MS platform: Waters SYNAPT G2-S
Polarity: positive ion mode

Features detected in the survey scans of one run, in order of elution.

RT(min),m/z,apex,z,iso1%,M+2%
8.14,599.4958,7.6e2,-,-,-
8.14,815.6817,6.6e2,-,-,-
8.14,103.9556,6.4e2,-,-,-
8.14,643.3180,6.0e2,-,-,-
8.14,630.5476,5.5e2,-,-,-
8.14,143.9591,5.0e2,-,-,-
8.14,640.2906,4.9e2,-,-,-
8.20,641.2662,9.6e2,-,-,-
8.20,393.2386,7.2e2,-,-,-
8.20,235.1679,7.1e2,-,-,-
8.20,579.2717,6.8e2,-,-,-
8.20,563.2970,6.4e2,-,-,-
8.20,735.5699,5.3e2,-,-,-
8.20,640.2843,4.6e2,-,-,-
8.28,601.3319,8.9e2,-,-,-
8.28,436.3436,8.4e2,-,-,-
8.28,815.5350,8.3e2,-,-,-
8.28,507.2664,6.3e2,-,-,-
8.28,156.0421,5.3e2,-,-,-
8.28,174.1282,5.3e2,-,-,-
8.34,329.1305,1.1e3,-,-,-
8.34,140.9931,8.0e2,-,-,-
8.34,667.2805,6.9e2,-,-,-
8.34,814.5209,6.1e2,-,-,-
8.34,273.1679,4.5e2,-,-,-
8.42,743.5435,1.0e3,-,-,-
8.42,100.5099,9.4e2,-,-,-
8.42,203.1790,8.2e2,-,-,-
8.42,497.1569,6.5e2,-,-,-
8.42,577.5152,5.7e2,-,-,-
8.49,171.1168,1.1e3,-,-,-
8.49,161.1325,9.9e2,-,-,-
8.49,135.1167,7.0e2,-,-,-
8.49,802.6842,5.9e2,-,-,-
8.84,597.3301,1.1e3,-,-,-
8.84,165.9909,1.1e3,-,-,-
8.84,361.1659,9.8e2,-,-,-
8.84,799.6711,8.1e2,-,-,-
8.98,625.3600,8.8e2,-,-,-
9.07,413.7990,1.1e3,-,-,-
9.28,824.4563,1.0e3,-,-,-
9.28,783.4489,9.0e2,-,-,-
9.34,786.4492,1.1e3,-,-,-
9.48,686.5805,1.0e3,-,-,-
9.48,783.5023,1.0e3,-,-,-
9.48,261.1095,9.9e2,-,-,-
9.63,317.1188,1.1e3,-,-,-
9.63,662.4391,1.1e3,-,-,-
9.69,790.4805,9.9e2,-,-,-
9.77,187.1264,7.5e2,-,-,-
9.83,836.5046,9.0e2,-,-,-
9.83,361.1454,6.9e2,-,-,-
9.92,798.5929,1.0e3,-,-,-
9.92,807.0584,8.0e2,-,-,-
9.92,836.4841,7.8e2,-,-,-
10.06,741.5143,1.1e3,-,-,-
10.06,625.5157,8.3e2,-,-,-
10.06,759.8471,7.3e2,-,-,-
10.06,783.0731,6.8e2,-,-,-
10.06,759.9252,6.3e2,-,-,-
10.06,760.0089,6.3e2,-,-,-
10.06,332.3301,4.5e2,-,-,-
10.06,760.6612,3.7e2,-,-,-
10.12,760.0326,9.3e2,-,-,-
10.12,759.9544,9.3e2,-,-,-
10.12,759.7798,5.9e2,-,-,-
10.12,760.3999,3.7e2,-,-,-
10.18,760.1292,9.1e2,-,-,-
10.18,759.4708,7.4e2,-,-,-
10.18,759.1886,5.8e2,-,-,-
10.18,759.0671,5.6e2,-,-,-
10.18,758.4737,5.3e2,3,75,-
10.18,759.0441,4.6e2,-,-,-
10.18,176.1181,3.3e2,-,-,-
10.18,125.0907,3.2e2,-,-,-
10.26,759.8647,7.5e2,1,41,-
10.26,759.4896,7.0e2,3,70,-
10.26,759.7626,6.5e2,2,93,-
10.26,421.1453,4.3e2,-,-,-
10.26,759.3384,4.1e2,-,-,-
10.26,838.5029,4.1e2,-,-,-
10.32,781.6303,1.0e3,-,-,-
10.32,826.5609,9.9e2,-,-,-
10.32,784.5014,9.0e2,-,-,-
10.32,781.9477,8.6e2,-,-,-
10.32,782.6209,8.3e2,-,-,-
10.32,759.7234,7.1e2,-,-,-
10.32,758.9499,6.1e2,-,-,-
10.32,772.5106,5.8e2,-,-,-
10.32,553.4041,5.5e2,-,-,-
10.32,797.6022,4.1e2,-,-,-
10.32,757.5592,3.9e2,-,-,-
10.32,783.4985,2.9e2,-,-,-
10.40,789.5202,9.2e2,-,-,-
10.40,789.0392,9.1e2,-,-,-
10.40,812.4855,5.9e2,-,-,-
10.40,264.2686,4.6e2,-,-,-
10.40,759.0787,3.8e2,-,-,-
10.40,243.1208,3.1e2,-,-,-
10.45,764.5046,1.0e3,-,-,-
